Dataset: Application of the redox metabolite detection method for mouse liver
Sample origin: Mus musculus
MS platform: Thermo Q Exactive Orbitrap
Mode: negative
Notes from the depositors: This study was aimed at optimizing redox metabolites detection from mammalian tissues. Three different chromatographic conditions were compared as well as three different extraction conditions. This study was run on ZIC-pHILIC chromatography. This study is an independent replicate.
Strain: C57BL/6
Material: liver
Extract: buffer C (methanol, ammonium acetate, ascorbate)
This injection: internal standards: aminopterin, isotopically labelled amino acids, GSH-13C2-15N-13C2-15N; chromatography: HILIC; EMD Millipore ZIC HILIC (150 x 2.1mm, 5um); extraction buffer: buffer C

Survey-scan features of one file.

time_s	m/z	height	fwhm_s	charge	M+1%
203	151.051	9.1e4	15	-	-
203	139.077	4.7e4	18	-	-
203	244.906	4.4e4	5	-	-
203	221.118	2.8e4	9	-	-
203	213.143	2.6e4	35	-	-
203	222.915	2.5e4	35	-	-
203	231.078	2.3e4	11	-	-
203	149.010	2.1e4	11	-	-
205	114.936	7.8e4	6	-	-
205	270.061	4.0e4	11	-	-
205	794.560	2.2e4	8	-	-
205	93.019	2.0e4	11	-	-
206	223.134	2.5e4	14	-	-
206	763.565	2.1e4	11	-	-
208	166.041	2.2e4	21	-	-
208	94.977	2.2e4	15	-	-
208	114.020	2.2e4	8	-	-
209	142.051	1.1e5	20	-	-
209	113.036	6.2e4	17	-	-
209	221.182	2.7e4	5	-	-
209	268.046	2.2e4	14	-	-
209	173.957	2.1e4	23	-	-
211	193.035	6.9e4	23	-	-
211	425.103	3.8e4	15	-	-
211	125.900	3.3e4	12	-	-
212	137.036	1.6e5	18	-	-
212	92.025	2.1e4	6	-	-
212	138.056	2.0e4	12	-	-
214	96.977	1.1e5	12	-	-
214	199.997	4.9e4	21	-	-
214	168.999	3.1e4	20	-	-
214	125.061	2.5e4	18	-	-
214	84.991	2.3e4	23	-	-
214	201.077	2.3e4	11	-	-
214	173.118	2.0e4	17	-	-
215	229.058	1.1e5	15	-	-
215	335.135	7.8e4	23	-	-
215	868.573	2.4e4	6	-	-
215	97.029	2.4e4	8	-	-
217	133.992	4.0e4	18	-	-
218	304.097	4.9e4	20	-	-
218	173.082	3.4e4	171	-	-
218	762.513	2.7e4	24	-	-
218	165.997	2.5e4	63	-	-
218	130.993	2.2e4	9	-	-
218	113.097	2.2e4	20	-	-
218	292.192	2.0e4	5	-	-
220	222.044	4.1e4	15	-	-
220	364.074	3.5e4	27	-	-
220	96.009	2.4e4	38	-	-
220	125.024	2.2e4	24	-	-
220	162.093	2.2e4	51	-	-
221	411.124	3.9e4	22	-	-
221	229.119	2.4e4	21	-	-
223	185.009	3.1e4	17	-	-
223	279.996	2.8e4	12	-	-
223	253.145	2.4e4	18	-	-
223	212.075	2.3e4	20	-	-
224	255.089	1.2e5	20	-	-
224	114.936	9.2e4	45	-	-
224	163.040	3.3e4	29	-	-
224	490.411	2.9e4	28	-	-
224	397.227	2.8e4	37	-	-
224	349.003	2.4e4	12	-	-
226	206.950	7.3e4	124	-	-
226	145.014	4.0e4	54	-	-
226	255.032	3.4e4	6	-	-
226	136.974	2.6e4	39	-	-
226	252.088	2.5e4	15	-	-
226	729.158	2.5e4	23	-	-
226	197.155	2.2e4	26	-	-
226	138.941	2.1e4	6	-	-
226	321.174	2.0e4	20	-	-
227	283.256	3.9e4	33	-	-
227	445.603	2.8e4	8	-	-
227	166.015	2.2e4	17	-	-
227	341.114	2.2e4	5	-	-
229	112.986	1.7e5	51	-	-
229	204.067	4.5e4	20	-	-
229	125.900	2.9e4	24	-	-
229	170.997	2.6e4	48	-	-
229	153.992	2.3e4	9	-	-
229	221.118	2.2e4	10	-	-
230	394.966	2.1e4	14	-	-
230	212.002	1.7e5	17	-	-
230	198.954	7.1e4	108	-	-
230	728.156	6.7e4	35	-	-
230	222.077	3.8e4	8	-	-
230	162.023	2.4e4	21	-	-
230	141.056	2.4e4	24	-	-
230	130.087	2.3e4	30	-	-
230	132.929	2.2e4	20	-	-
230	179.056	2.1e4	30	-	-
232	363.573	1.2e5	32	-	-
232	180.989	3.6e4	174	-	-
232	267.145	3.0e4	33	-	-
232	321.211	2.9e4	18	-	-
232	188.112	2.2e4	11	-	-
232	381.374	2.2e4	6	-	-
232	255.032	2.2e4	6	-	-
